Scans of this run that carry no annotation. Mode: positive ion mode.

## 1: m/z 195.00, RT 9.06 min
65.036:100 91.054:32 136.044:58 178.075:22

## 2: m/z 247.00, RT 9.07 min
112.970:6 113.059:9 119.085:6 163.035:27 204.059:6 204.069:27 205.088:4 232.102:100

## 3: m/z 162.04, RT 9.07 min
70.063:6 73.028:100 74.932:5 82.019:8 102.941:16 115.055:6 116.068:46 116.076:12 120.953:14 144.071:10

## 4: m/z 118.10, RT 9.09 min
55.934:28 58.064:80 59.073:27 59.931:5 71.929:49 72.936:100 76.930:11 89.939:15

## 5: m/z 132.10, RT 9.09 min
55.934:18 62.928:30 71.928:10 72.934:25 73.937:29 86.094:9 89.938:32 90.904:100 90.937:6 113.959:10

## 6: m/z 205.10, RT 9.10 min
55.934:69 118.066:100 121.068:51 159.115:29 163.969:29 205.104:33

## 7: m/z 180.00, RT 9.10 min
138.964:100

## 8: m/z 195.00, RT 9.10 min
77.042:57 79.050:38 93.067:62 135.076:100

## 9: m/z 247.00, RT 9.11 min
84.961:24 172.856:12 205.866:25 229.152:100

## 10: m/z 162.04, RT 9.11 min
55.932:6 70.066:14 72.933:5 73.029:100 116.072:33 127.972:12 130.952:4 144.073:7

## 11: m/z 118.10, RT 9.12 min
55.935:31 58.064:60 59.074:16 59.929:7 71.929:33 72.936:100 76.926:5 89.940:14

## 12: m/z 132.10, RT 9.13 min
55.934:26 56.935:8 62.928:29 71.932:9 72.930:21 72.937:22 73.939:11 86.098:20 89.941:16 90.904:100 100.927:5 103.957:10

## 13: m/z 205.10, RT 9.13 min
55.054:15 115.055:45 117.073:11 130.922:48 149.022:25 163.107:13 177.086:55 188.074:100

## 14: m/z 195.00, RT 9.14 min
65.038:45 79.055:100 95.052:55 149.131:34 163.072:36

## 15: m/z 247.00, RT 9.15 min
143.919:56 165.049:100 205.922:89 229.150:47

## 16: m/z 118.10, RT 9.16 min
55.933:25 58.065:68 59.072:21 59.930:7 71.929:37 72.936:100 76.929:6 89.937:19

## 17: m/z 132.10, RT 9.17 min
55.935:15 62.930:11 71.929:9 72.936:45 73.937:12 89.940:9 90.902:100 103.955:9

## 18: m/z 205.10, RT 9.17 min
55.934:59 91.056:100 119.081:86

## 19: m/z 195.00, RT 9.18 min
65.036:63 77.039:18 135.117:49 163.073:100

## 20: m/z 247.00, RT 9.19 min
115.071:29 205.919:58 219.138:100 229.103:41 229.118:41

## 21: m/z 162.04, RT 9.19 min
57.934:5 70.067:22 73.028:100 102.945:10 116.069:40 116.078:5 144.067:8

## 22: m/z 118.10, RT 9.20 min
55.934:37 56.943:5 58.065:57 59.073:15 59.930:6 71.928:31 72.936:100 76.928:18 89.940:23

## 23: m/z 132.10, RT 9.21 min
55.933:13 62.927:11 71.929:18 72.936:41 73.939:17 89.940:16 90.902:100 90.943:17 103.958:6 113.956:14

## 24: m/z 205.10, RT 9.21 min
74.028:14 77.037:28 146.056:38 149.028:29 162.104:100 163.115:20 169.100:20

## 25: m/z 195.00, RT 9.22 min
57.067:12 77.038:28 78.046:57 91.047:15 108.052:34 152.060:100

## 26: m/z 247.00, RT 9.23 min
56.938:28 128.868:100 205.860:36

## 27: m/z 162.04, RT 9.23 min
70.068:13 73.027:100 98.956:9 116.068:36

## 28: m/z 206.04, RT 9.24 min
206.097:100

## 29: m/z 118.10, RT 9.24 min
55.934:29 58.064:58 59.073:15 59.931:6 71.928:29 72.936:100 76.931:28 89.939:25

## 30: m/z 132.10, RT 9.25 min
55.934:10 62.927:16 71.927:15 72.938:28 73.937:9 89.941:14 90.904:100 90.938:13 113.958:7 117.061:4

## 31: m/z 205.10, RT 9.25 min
77.037:51 91.052:75 128.066:22 128.906:44 146.061:94 162.113:75 163.972:100 171.950:26 187.063:27

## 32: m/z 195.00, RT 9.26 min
65.037:76 79.048:63 91.058:68 111.079:100 135.893:55 136.047:28 163.076:91

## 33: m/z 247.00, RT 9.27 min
113.063:47 159.110:28 173.089:87 228.868:67 229.125:100

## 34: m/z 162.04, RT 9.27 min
70.063:9 73.027:100 88.072:5 102.943:9 116.071:30

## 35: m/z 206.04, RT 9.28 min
160.093:100

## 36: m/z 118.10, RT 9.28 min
55.935:30 58.065:76 59.072:23 59.930:9 71.930:42 72.936:100 74.062:5 76.930:7 89.939:52

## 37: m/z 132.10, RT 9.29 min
55.935:15 56.935:5 62.928:21 62.978:8 71.928:23 72.935:56 73.939:16 89.938:11 90.903:100 90.937:10 100.932:10 103.954:10 113.965:8

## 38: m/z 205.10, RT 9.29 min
56.966:37 77.037:9 91.049:56 96.971:29 130.926:44 131.087:100 149.019:47 158.935:12 163.107:74 164.060:37

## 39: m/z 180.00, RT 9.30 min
180.102:100

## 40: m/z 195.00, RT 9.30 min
55.053:21 77.038:100 95.048:42 121.089:10 163.074:85

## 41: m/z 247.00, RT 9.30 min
175.079:100

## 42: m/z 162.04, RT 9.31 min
55.931:5 70.065:8 73.028:100 91.056:6 98.961:9 116.070:42 144.060:12

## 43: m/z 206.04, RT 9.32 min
177.068:100

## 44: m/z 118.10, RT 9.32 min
55.934:33 58.065:59 59.072:14 71.929:39 72.937:100 76.933:15 89.939:16

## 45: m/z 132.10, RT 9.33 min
55.935:19 56.935:5 62.928:25 71.927:11 72.927:11 72.937:24 73.937:21 89.938:10 90.902:100 90.944:13 113.952:7

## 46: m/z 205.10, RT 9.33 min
65.038:24 72.939:33 91.056:28 115.059:42 130.922:45 149.028:48 159.087:25 186.915:100 187.064:67 188.069:27

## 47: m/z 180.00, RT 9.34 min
108.081:100

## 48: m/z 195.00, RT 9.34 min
77.043:100 107.089:59 111.002:20 136.042:22

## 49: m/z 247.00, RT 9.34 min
115.073:85 124.085:35 153.053:20 161.091:100

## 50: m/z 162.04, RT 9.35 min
57.931:7 65.034:5 70.061:10 72.041:8 73.027:92 73.032:36 84.960:4 116.070:100 144.065:8 146.100:5

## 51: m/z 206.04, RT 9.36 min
178.118:100

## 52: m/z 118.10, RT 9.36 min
55.934:44 56.942:6 58.064:69 59.073:20 61.927:4 71.928:37 72.936:100 76.929:16 89.937:16

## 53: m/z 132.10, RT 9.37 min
55.933:18 62.927:12 62.932:12 71.926:9 71.934:8 72.930:24 72.936:19 73.938:9 86.098:4 89.940:11 90.902:100 90.939:8

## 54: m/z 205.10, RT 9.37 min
67.053:13 91.053:23 117.068:18 121.066:18 130.922:19 188.077:100

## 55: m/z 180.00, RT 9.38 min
162.097:100

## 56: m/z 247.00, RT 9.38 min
124.085:66 172.859:100 205.926:49 229.120:26 229.148:64

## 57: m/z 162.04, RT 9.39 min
58.945:5 70.067:10 73.028:100 116.066:12 116.074:32 144.061:8

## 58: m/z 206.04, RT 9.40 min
56.936:20 160.097:100

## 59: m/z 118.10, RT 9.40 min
55.932:28 58.064:63 58.922:4 59.071:14 71.929:28 72.936:100 76.930:23 89.938:21

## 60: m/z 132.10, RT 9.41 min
55.932:28 56.935:9 62.929:19 71.929:16 72.935:43 73.936:19 73.941:16 89.940:12 90.902:100 90.940:17 103.957:7

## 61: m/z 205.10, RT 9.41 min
81.070:10 91.048:32 96.959:45 130.926:26 149.015:28 159.087:100 163.961:29

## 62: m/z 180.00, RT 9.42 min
120.952:100

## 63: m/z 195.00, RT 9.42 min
55.056:9 77.038:44 93.071:18 135.108:44 135.122:80 137.093:59 167.072:65 177.085:100

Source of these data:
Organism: Mus musculus
Mass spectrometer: ABI Sciex 5600 TripleTOF
Preparation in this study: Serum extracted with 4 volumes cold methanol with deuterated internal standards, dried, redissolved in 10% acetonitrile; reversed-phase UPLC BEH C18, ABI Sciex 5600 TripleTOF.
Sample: treatment: untreated control; genotype: wild type; material: serum; chromatography: Reversed phase; ACQUITY UPLC BEH C18 (100 x 2.1mm,1.7um)
Dataset: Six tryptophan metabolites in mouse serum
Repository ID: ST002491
